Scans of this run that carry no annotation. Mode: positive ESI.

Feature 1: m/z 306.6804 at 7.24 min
| MZ | Relative intensity |
| ----- | ----- |
| 184.073 | 999 |
| 149.012 | 315 |
| 124.997 | 284 |
| 154.939 | 270 |
| 130.999 | 226 |
| 143.035 | 221 |

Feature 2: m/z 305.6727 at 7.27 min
| MZ | Relative intensity |
| ----- | ----- |
| 184.073 | 999 |
| 104.106 | 362 |
| 154.941 | 346 |
| 139.026 | 282 |
| 149.012 | 273 |
| 136.929 | 230 |
| 172.950 | 220 |
| 186.051 | 188 |
| 118.917 | 166 |
| 171.033 | 145 |
| 162.030 | 141 |

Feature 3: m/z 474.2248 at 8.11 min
| MZ | Relative intensity |
| ----- | ----- |
| 474.226 | 999 |
| 363.173 | 142 |
| 307.108 | 139 |
| 251.046 | 137 |
| 308.111 | 26 |

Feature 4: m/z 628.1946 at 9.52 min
| MZ | Relative intensity |
| ----- | ----- |
| 355.069 | 999 |
| 299.061 | 629 |
| 223.062 | 505 |
| 285.007 | 450 |
| 356.069 | 408 |
| 225.041 | 296 |
| 371.098 | 216 |
| 359.028 | 215 |
| 281.049 | 208 |
| 266.997 | 145 |
| 357.067 | 143 |
| 429.085 | 101 |
| 300.061 | 100 |
| 297.080 | 99 |
| 372.106 | 91 |
| 167.056 | 83 |
| 224.065 | 81 |
| 286.011 | 76 |
| 341.011 | 73 |
| 149.046 | 64 |
| 73.047 | 63 |
| 301.059 | 62 |
| 287.008 | 60 |
| 150.046 | 59 |
| 303.026 | 55 |
| 227.042 | 54 |
| 361.020 | 49 |
| 360.028 | 44 |
| 373.083 | 44 |

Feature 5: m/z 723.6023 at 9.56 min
| MZ | Relative intensity |
| ----- | ----- |
| 723.602 | 999 |
| 551.500 | 19 |
| 552.509 | 11 |
| 362.340 | 10 |
| 184.071 | 8 |

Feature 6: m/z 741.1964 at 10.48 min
| MZ | Relative intensity |
| ----- | ----- |
| 299.061 | 999 |
| 433.233 | 716 |
| 359.027 | 506 |
| 149.043 | 447 |
| 239.095 | 423 |
| 415.035 | 411 |
| 225.040 | 375 |
| 281.049 | 333 |
| 167.053 | 314 |
| 300.061 | 306 |
| 360.029 | 285 |
| 184.074 | 275 |
| 355.068 | 271 |
| 308.293 | 248 |
| 344.978 | 239 |
| 306.277 | 235 |
| 301.055 | 198 |
| 285.008 | 180 |
| 434.235 | 144 |
| 147.064 | 140 |
| 221.079 | 139 |
| 605.553 | 135 |
| 429.088 | 130 |
| 282.050 | 117 |
| 416.033 | 115 |
| 341.017 | 113 |
| 361.025 | 112 |
| 417.034 | 102 |
| 601.524 | 98 |
| 326.963 | 90 |
| 342.013 | 89 |
| 430.088 | 86 |
| 168.056 | 80 |
| 738.506 | 79 |
| 356.071 | 79 |
| 503.109 | 78 |

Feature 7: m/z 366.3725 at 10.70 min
| MZ | Relative intensity |
| ----- | ----- |
| 366.374 | 999 |
| 365.105 | 60 |
| 366.322 | 52 |

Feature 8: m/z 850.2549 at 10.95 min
| MZ | Relative intensity |
| ----- | ----- |
| 355.070 | 999 |
| 356.069 | 417 |
| 371.102 | 379 |
| 299.062 | 370 |
| 359.028 | 348 |
| 223.061 | 294 |
| 357.068 | 235 |
| 429.087 | 195 |
| 285.008 | 173 |
| 300.059 | 150 |
| 430.089 | 136 |
| 360.032 | 115 |
| 281.051 | 106 |
| 373.085 | 92 |
| 297.080 | 90 |
| 341.019 | 90 |
| 372.104 | 88 |
| 225.043 | 83 |
| 445.114 | 80 |
| 431.086 | 70 |
| 239.092 | 68 |
| 415.037 | 49 |
| 73.046 | 47 |
| 301.055 | 44 |
| 286.005 | 44 |
| 361.027 | 42 |
| 342.020 | 41 |
| 446.113 | 39 |
| 149.043 | 39 |
| 167.052 | 38 |
| 287.009 | 38 |
| 186.124 | 34 |
| 416.036 | 34 |
| 505.107 | 32 |
| 147.063 | 32 |
| 503.108 | 30 |

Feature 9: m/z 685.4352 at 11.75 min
| MZ | Relative intensity |
| ----- | ----- |
| 685.437 | 999 |
| 685.317 | 14 |

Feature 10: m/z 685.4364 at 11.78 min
| MZ | Relative intensity |
| ----- | ----- |
| 685.436 | 999 |

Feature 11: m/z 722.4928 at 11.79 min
| MZ | Relative intensity |
| ----- | ----- |
| 685.436 | 999 |
| 551.329 | 316 |
| 607.391 | 299 |
| 686.438 | 256 |
| 663.454 | 234 |
| 495.266 | 222 |
| 608.395 | 131 |
| 552.330 | 116 |
| 664.459 | 109 |
| 496.267 | 78 |
| 439.201 | 33 |
| 609.400 | 32 |
| 553.336 | 24 |
| 665.464 | 22 |
| 497.273 | 17 |
| 687.441 | 16 |
| 440.207 | 13 |

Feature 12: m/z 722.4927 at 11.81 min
| MZ | Relative intensity |
| ----- | ----- |
| 685.436 | 999 |
| 551.328 | 303 |
| 607.391 | 269 |
| 495.265 | 250 |
| 686.439 | 242 |
| 663.454 | 199 |
| 552.331 | 117 |
| 608.394 | 113 |
| 664.457 | 89 |
| 496.269 | 78 |
| 439.201 | 55 |
| 609.395 | 26 |
| 665.459 | 18 |
| 553.333 | 17 |
| 497.272 | 15 |
| 440.204 | 12 |

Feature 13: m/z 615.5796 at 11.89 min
| MZ | Relative intensity |
| ----- | ----- |
| 615.579 | 999 |
| 613.551 | 23 |

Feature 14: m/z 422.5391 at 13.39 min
| MZ | Relative intensity |
| ----- | ----- |
| 131.001 | 999 |
| 149.012 | 942 |
| 167.025 | 274 |
| 112.987 | 235 |

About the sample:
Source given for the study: food metagenome
Acquired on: maXis
Material: food and beverage
Extract: ethanol
Method: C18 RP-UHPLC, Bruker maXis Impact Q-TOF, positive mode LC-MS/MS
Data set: Global Foodomics dataset 3500
